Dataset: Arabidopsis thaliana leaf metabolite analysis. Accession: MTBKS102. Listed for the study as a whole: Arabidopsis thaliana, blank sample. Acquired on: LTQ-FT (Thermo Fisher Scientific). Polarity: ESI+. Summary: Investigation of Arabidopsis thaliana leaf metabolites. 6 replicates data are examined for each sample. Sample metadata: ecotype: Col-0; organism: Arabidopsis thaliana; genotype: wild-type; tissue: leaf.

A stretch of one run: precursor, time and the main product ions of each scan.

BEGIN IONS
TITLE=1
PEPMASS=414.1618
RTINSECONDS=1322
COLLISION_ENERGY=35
184.127 6
202.145 5
252.043 100
380.974 26
END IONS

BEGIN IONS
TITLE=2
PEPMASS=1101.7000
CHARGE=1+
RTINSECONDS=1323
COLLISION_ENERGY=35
339.281 6
485.275 15
486.275 11
504.345 4
607.317 13
632.315 4
647.299 28
648.388 10
665.252 100
666.311 30
745.284 6
834.267 5
891.503 7
892.411 15
1043.407 35
1044.658 8
1083.505 25
1084.562 12
END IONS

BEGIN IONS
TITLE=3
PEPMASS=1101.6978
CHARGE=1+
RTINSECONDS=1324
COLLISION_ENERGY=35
339.145 4
485.201 12
486.343 10
536.278 4
607.304 10
632.328 4
647.278 21
648.168 7
665.272 100
666.382 28
891.385 6
892.365 14
893.409 4
988.493 4
1043.384 31
1044.546 9
1083.505 18
1084.497 11
END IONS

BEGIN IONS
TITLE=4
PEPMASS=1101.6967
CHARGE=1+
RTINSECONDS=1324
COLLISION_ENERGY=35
339.218 7
485.296 11
486.174 10
514.219 3
607.251 9
632.380 4
647.246 22
648.275 7
665.300 100
666.331 31
834.464 3
891.360 5
892.267 11
893.348 3
1043.441 32
1044.585 9
1083.567 26
1084.677 11
END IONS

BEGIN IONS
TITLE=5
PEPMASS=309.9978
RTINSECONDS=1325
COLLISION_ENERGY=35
177.128 8
202.089 14
204.097 20
207.101 7
208.122 6
209.045 8
210.080 7
244.057 33
245.248 29
246.069 56
247.160 18
267.101 11
267.934 56
268.934 5
279.949 6
280.981 14
281.961 100
283.019 10
END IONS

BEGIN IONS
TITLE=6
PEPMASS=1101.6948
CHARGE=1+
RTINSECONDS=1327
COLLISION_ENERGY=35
339.251 4
485.264 10
486.173 9
607.369 9
632.290 4
647.294 22
648.207 6
665.239 100
666.328 22
834.483 4
891.444 7
892.322 14
1042.740 6
1043.448 28
1044.479 6
1079.047 4
1083.554 23
1084.635 10
END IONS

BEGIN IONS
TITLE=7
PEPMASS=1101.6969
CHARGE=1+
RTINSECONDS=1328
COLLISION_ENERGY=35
339.131 5
485.277 15
486.247 9
504.248 7
607.217 9
632.229 5
647.229 21
648.240 9
665.266 100
666.303 24
745.420 4
859.407 4
891.789 8
892.583 11
1043.420 37
1044.531 8
1083.552 26
1084.658 8
END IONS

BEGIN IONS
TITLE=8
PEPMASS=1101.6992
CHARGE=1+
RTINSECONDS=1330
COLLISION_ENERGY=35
339.195 4
485.258 12
486.252 12
504.190 5
607.271 13
632.379 4
647.278 26
648.258 7
665.222 100
666.272 29
745.308 6
834.348 5
891.343 7
892.293 15
1043.429 40
1044.403 7
1083.601 22
1084.674 15
END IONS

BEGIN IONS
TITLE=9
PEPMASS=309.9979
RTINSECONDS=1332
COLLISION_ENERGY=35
175.040 5
177.095 6
202.047 15
203.966 19
207.915 7
209.095 9
210.188 5
211.108 5
244.012 40
245.095 25
246.013 67
247.144 15
266.940 5
267.949 60
279.998 7
281.047 14
282.014 100
283.031 13
END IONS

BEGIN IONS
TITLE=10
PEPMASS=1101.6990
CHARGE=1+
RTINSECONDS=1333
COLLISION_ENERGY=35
339.165 6
485.290 11
486.209 9
514.229 4
607.234 7
647.306 21
648.334 5
665.264 100
666.310 23
745.408 4
834.227 5
859.434 4
891.443 8
892.367 16
1043.450 31
1044.420 10
1083.556 19
1084.567 11
END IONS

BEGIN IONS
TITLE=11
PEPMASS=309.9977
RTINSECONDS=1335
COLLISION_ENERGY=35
174.977 5
177.036 7
201.951 13
203.962 19
208.111 5
209.130 9
210.075 6
240.000 5
244.019 35
245.075 22
246.046 63
247.107 13
266.987 9
268.072 60
268.956 6
281.273 22
282.029 100
282.996 10
END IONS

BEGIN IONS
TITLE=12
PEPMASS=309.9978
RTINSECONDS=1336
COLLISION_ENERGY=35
175.118 4
177.045 7
202.107 12
204.135 17
209.158 9
210.136 7
211.153 5
244.033 33
245.078 19
246.072 63
247.179 17
265.879 4
266.905 8
267.865 65
268.897 6
280.991 15
281.978 100
282.980 12
END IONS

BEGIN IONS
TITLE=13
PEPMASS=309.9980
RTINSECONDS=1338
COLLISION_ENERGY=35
177.173 9
201.968 19
204.016 27
208.147 7
209.167 10
211.137 5
244.017 45
245.039 24
246.059 75
247.173 16
265.894 6
266.925 8
267.913 77
269.013 6
279.976 17
281.242 23
281.957 100
283.045 12
END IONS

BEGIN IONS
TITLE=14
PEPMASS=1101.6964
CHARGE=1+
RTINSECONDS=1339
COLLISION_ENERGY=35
485.289 12
486.276 9
504.197 5
607.205 8
647.242 22
648.231 7
665.292 100
666.316 24
745.431 4
874.106 4
892.406 10
893.490 4
1043.374 25
1044.245 9
1081.485 4
1083.013 6
1083.657 19
1084.632 10
END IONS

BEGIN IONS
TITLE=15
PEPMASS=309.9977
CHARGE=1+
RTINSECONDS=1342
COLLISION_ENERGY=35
175.057 6
177.038 7
201.997 17
204.004 18
208.154 6
209.103 10
210.051 6
244.004 40
245.055 24
246.035 65
247.144 18
267.120 8
267.924 61
268.999 8
280.025 10
281.189 18
281.989 100
282.974 14
END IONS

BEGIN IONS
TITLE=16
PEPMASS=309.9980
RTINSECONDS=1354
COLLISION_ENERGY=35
177.118 6
202.096 11
203.998 17
208.144 6
209.184 7
243.952 33
245.031 18
246.007 58
247.125 16
267.091 8
267.910 56
268.967 6
279.960 6
281.096 18
282.000 100
283.070 10
291.018 51
292.091 7
END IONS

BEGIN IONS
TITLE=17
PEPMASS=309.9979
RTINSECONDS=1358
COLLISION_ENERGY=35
177.097 8
202.111 15
204.080 22
208.160 8
209.083 9
211.023 4
244.052 43
245.032 20
246.015 69
247.039 18
267.113 11
267.956 69
269.056 8
280.066 6
281.239 19
282.026 100
283.104 11
291.124 26
END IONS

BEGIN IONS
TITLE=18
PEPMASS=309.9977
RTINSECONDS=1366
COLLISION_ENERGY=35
175.056 6
177.110 5
201.938 15
203.000 5
203.972 20
208.134 7
209.183 11
244.001 41
245.022 21
246.027 65
247.042 15
267.181 9
267.992 55
269.043 7
280.018 12
281.069 17
282.024 100
283.093 11
END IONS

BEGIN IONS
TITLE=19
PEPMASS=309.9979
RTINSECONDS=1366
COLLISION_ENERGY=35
175.007 5
177.009 8
202.094 14
203.979 24
208.080 5
209.113 13
210.184 5
211.164 5
244.028 46
244.994 24
246.011 70
247.038 19
267.071 9
268.039 59
280.062 10
281.203 17
282.024 100
283.038 13
END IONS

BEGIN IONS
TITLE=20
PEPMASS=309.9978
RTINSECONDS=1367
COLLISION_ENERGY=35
175.021 5
177.080 7
201.982 14
204.071 19
208.227 6
209.244 8
210.206 4
244.092 37
245.075 19
246.054 57
247.061 16
267.085 8
267.963 59
268.977 6
279.937 8
281.060 12
282.044 100
283.067 12
END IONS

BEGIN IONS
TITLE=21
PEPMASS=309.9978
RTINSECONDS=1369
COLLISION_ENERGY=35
177.086 8
201.995 14
203.957 21
208.151 6
209.204 8
211.227 5
244.053 41
245.073 23
246.036 69
247.106 20
265.932 5
267.080 8
268.030 66
269.023 7
280.041 7
281.148 16
282.018 100
283.051 11
END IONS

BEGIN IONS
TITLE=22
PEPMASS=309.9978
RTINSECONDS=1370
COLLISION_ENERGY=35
177.144 5
202.017 12
204.130 22
208.164 5
209.137 10
210.118 8
211.173 4
244.063 32
245.077 22
246.095 66
247.053 19
267.106 9
267.958 66
269.091 6
280.059 4
281.171 17
282.035 100
283.141 14
END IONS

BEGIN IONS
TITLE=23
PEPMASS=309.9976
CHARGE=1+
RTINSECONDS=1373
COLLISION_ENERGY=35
175.024 5
177.200 8
201.975 11
203.115 6
204.023 22
208.210 7
209.157 9
210.087 4
243.997 35
244.972 18
246.074 64
247.188 14
267.061 9
267.916 60
268.996 7
281.049 15
281.981 100
283.064 10
END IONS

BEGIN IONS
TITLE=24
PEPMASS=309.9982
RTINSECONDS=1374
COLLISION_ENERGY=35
175.063 4
177.115 6
202.107 14
204.045 22
208.072 5
209.154 8
210.117 7
244.045 39
245.053 20
246.049 77
247.056 16
266.896 7
267.931 64
268.898 6
279.966 6
281.198 20
281.999 100
283.041 10
END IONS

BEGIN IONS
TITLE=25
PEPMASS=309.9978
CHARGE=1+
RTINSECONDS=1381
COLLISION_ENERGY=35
175.034 5
177.102 6
201.967 15
203.116 5
204.010 22
208.167 5
209.114 8
244.046 35
245.039 21
246.059 65
247.160 19
267.061 7
267.935 63
268.987 7
280.035 7
281.154 17
282.012 100
283.103 11
END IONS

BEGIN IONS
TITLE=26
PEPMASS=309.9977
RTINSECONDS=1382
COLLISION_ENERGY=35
177.131 9
202.008 15
202.963 5
204.106 24
208.078 6
209.045 7
210.135 5
244.044 36
245.138 26
246.090 67
247.072 17
266.998 9
267.893 71
269.029 5
280.059 5
281.178 19
281.997 100
282.963 9
END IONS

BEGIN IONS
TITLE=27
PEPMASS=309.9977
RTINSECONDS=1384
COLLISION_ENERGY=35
175.028 5
177.130 8
201.989 17
203.992 22
208.091 6
209.125 10
210.097 5
211.089 5
244.032 37
245.056 23
246.043 70
247.023 22
267.129 14
267.915 65
279.998 11
281.042 16
282.005 100
283.119 12
END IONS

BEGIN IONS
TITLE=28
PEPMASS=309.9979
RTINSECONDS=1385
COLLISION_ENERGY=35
174.996 5
176.972 8
202.044 12
203.016 4
203.964 16
209.180 8
210.094 6
240.059 5
243.992 32
245.057 17
246.023 56
247.114 16
267.166 10
268.073 56
269.007 4
281.010 12
282.016 100
283.105 11
END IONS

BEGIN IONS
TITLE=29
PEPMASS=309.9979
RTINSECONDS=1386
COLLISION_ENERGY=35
175.126 6
177.136 7
201.970 12
203.215 6
204.031 21
208.188 6
209.183 9
244.020 38
245.068 18
246.070 60
247.118 14
267.130 11
267.929 62
268.990 6
279.948 8
280.976 9
281.955 100
282.964 13
END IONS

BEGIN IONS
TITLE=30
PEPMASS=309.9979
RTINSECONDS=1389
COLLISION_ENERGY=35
177.099 9
201.997 18
203.066 5
204.024 24
208.181 8
209.134 7
239.951 5
244.001 40
245.112 25
246.051 71
247.101 18
267.215 11
267.977 62
268.964 5
279.979 10
281.173 19
282.030 100
283.035 13
END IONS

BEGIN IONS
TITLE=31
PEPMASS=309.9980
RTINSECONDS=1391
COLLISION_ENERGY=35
174.952 5
177.075 7
202.063 10
203.214 5
203.969 16
208.127 5
209.207 10
210.106 6
211.099 4
244.121 32
245.095 20
246.067 58
247.171 15
267.210 11
267.964 54
280.984 14
281.972 100
283.115 9
END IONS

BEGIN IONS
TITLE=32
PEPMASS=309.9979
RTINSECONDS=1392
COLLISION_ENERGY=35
177.143 6
202.010 14
203.239 5
204.073 20
208.149 5
209.094 10
211.086 5
244.021 37
245.072 21
246.034 64
247.108 17
267.068 9
267.936 58
269.024 5
280.071 6
280.988 11
281.982 100
283.083 12
END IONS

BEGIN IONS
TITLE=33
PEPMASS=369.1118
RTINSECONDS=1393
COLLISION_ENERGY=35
207.051 100
END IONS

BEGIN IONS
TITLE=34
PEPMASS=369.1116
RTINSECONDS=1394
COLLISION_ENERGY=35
130.132 2
207.079 100
END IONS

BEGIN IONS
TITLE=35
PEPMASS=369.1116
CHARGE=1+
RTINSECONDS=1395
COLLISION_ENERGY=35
130.133 2
207.087 100
END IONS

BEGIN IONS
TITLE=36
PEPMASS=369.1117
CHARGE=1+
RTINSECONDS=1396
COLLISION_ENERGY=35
207.046 100
END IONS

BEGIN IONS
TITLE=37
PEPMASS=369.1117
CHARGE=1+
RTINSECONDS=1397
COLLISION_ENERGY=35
207.045 100
END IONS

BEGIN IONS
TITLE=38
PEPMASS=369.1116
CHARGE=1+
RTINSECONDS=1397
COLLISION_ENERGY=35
207.092 100
END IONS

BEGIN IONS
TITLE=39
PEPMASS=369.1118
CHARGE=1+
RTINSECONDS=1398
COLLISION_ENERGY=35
207.088 100
END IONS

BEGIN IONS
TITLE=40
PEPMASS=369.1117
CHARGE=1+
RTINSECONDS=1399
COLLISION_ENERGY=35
207.074 100
END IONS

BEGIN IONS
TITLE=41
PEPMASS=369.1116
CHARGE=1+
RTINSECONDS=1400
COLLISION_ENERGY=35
207.115 100
END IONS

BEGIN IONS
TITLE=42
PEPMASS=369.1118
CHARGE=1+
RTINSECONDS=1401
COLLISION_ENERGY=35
207.058 100
END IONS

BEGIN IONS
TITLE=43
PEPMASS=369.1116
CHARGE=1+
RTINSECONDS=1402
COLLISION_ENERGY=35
207.120 100
END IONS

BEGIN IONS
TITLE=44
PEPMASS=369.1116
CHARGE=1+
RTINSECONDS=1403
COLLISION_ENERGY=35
207.104 100
END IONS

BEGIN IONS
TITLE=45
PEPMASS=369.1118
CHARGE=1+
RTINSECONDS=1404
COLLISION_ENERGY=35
207.088 100
END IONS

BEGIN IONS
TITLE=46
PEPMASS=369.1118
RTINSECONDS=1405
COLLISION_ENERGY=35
130.124 2
207.126 100
END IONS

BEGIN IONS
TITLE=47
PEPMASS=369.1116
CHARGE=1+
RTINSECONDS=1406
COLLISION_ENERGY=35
207.059 100
END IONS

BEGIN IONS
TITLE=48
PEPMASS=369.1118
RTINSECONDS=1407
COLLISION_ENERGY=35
130.140 2
207.057 100
END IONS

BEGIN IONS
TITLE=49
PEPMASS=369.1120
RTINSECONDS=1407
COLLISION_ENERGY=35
207.044 100
END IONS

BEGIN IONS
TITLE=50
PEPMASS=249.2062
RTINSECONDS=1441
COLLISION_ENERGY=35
101.054 6
114.998 34
117.004 13
173.024 100
175.193 5
207.145 2
231.171 4
END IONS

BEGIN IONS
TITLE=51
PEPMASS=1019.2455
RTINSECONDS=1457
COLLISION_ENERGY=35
828.749 35
860.071 30
926.018 39
931.109 28
942.335 59
969.367 27
972.926 100
973.827 62
979.851 93
982.679 39
986.265 28
994.603 27
997.747 79
999.001 62
1000.876 29
1001.738 40
1002.642 30
1004.823 52
END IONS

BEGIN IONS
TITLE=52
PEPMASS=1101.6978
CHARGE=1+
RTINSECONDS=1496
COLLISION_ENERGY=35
339.158 4
485.224 12
486.147 12
536.305 4
607.308 10
632.238 6
647.297 23
648.357 7
665.265 100
666.277 22
745.348 4
834.460 5
891.500 5
892.489 14
1043.454 32
1044.571 6
1083.556 24
1084.679 16
END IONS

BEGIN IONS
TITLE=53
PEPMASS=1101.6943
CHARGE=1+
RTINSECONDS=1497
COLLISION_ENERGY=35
339.071 4
391.263 4
485.248 9
486.272 11
536.235 4
607.285 8
632.351 4
647.276 17
648.223 7
665.290 100
666.293 25
891.543 6
892.344 12
988.371 3
1043.291 32
1044.410 8
1083.542 19
1084.645 9
END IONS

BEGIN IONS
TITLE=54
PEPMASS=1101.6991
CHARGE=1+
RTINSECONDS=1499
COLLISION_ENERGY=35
339.190 5
485.303 11
486.208 11
607.237 11
632.311 5
647.219 15
648.316 9
665.243 100
666.222 34
667.347 5
834.274 5
892.256 16
893.374 5
1042.859 4
1043.465 32
1044.462 17
1083.550 19
1084.610 13
END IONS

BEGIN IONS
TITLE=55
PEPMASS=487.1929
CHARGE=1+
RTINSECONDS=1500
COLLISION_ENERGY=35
262.166 5
308.117 100
309.176 8
469.763 5
END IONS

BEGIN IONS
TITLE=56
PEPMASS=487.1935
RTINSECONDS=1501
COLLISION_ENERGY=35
262.131 4
308.082 100
309.185 6
469.797 4
END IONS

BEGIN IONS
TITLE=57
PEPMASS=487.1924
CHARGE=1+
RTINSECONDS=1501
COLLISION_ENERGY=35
262.098 5
308.093 100
309.177 6
469.723 4
END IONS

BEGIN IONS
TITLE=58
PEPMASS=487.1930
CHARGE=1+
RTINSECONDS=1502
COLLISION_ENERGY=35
262.112 4
308.075 100
309.095 5
469.738 4
END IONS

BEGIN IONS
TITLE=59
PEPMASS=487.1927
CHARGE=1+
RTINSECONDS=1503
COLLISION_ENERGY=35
262.022 4
308.127 100
309.209 4
469.840 4
END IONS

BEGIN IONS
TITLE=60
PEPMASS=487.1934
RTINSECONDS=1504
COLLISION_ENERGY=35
262.121 4
308.038 100
309.149 5
469.737 4
END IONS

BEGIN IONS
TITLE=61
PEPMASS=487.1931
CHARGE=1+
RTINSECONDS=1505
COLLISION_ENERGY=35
262.027 4
308.095 100
309.157 5
469.771 3
END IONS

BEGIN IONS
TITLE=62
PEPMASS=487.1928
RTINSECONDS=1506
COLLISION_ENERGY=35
262.075 4
308.052 100
309.175 4
469.815 3
END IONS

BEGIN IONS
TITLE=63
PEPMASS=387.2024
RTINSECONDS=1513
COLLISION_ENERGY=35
161.152 5
163.189 3
189.175 10
207.063 100
225.075 58
245.186 10
368.220 6
368.979 11
END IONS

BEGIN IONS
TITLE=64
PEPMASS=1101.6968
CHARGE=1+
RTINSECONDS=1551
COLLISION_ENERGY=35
339.217 4
485.324 14
486.240 6
504.338 4
607.243 7
632.311 4
647.265 25
648.435 7
665.311 100
666.271 29
745.306 4
859.283 7
891.440 5
892.362 16
1043.512 34
1044.621 5
1083.531 20
1084.506 9
END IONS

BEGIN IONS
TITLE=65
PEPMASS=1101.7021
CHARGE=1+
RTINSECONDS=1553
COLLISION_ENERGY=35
339.062 6
485.280 15
486.226 12
504.366 4
514.372 4
607.292 10
632.334 4
647.240 23
648.252 9
665.297 100
666.231 31
834.198 4
891.412 5
892.358 14
1043.441 32
1044.527 7
1083.666 25
1084.655 11
END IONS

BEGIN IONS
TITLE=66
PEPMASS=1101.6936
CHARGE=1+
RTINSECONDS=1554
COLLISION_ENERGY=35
339.082 7
485.276 16
486.167 10
504.197 5
607.210 8
632.291 7
647.324 21
665.249 100
666.335 20
834.279 4
859.481 4
891.359 6
892.405 12
937.412 4
1043.368 35
1044.533 9
1083.563 20
1084.639 10
END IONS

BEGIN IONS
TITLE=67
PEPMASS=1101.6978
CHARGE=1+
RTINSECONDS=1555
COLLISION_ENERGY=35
339.249 5
485.336 14
486.233 8
504.213 5
607.242 9
632.214 4
647.227 21
648.267 5
665.296 100
666.365 19
834.356 4
859.517 4
891.321 5
892.268 14
1043.384 38
1044.473 8
1083.686 21
1084.560 10
END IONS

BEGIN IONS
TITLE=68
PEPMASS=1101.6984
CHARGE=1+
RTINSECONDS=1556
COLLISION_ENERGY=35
339.124 4
485.256 12
486.196 8
504.284 4
607.223 10
632.228 4
647.277 19
648.375 6
665.227 100
666.175 20
834.339 4
859.381 4
891.511 5
892.423 15
1043.387 31
1044.468 10
1083.581 22
1084.657 11
END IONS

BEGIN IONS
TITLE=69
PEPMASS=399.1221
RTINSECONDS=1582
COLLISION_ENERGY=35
160.110 18
236.295 18
237.093 100
238.189 4
END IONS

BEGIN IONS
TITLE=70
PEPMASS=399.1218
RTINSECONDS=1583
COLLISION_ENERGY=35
160.125 16
236.234 9
237.089 100
238.183 3
END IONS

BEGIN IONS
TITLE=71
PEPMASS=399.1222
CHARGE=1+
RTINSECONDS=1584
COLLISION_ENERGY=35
160.092 15
236.231 6
237.050 100
238.115 4
END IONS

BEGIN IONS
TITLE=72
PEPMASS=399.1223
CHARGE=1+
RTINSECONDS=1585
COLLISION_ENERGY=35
160.115 14
237.036 100
238.172 2
END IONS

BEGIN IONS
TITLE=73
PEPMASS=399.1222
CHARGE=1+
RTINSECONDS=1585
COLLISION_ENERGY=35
160.154 15
237.070 100
238.183 3
END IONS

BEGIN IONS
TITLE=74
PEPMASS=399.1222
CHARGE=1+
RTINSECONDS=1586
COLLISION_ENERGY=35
160.128 16
237.065 100
238.088 3
END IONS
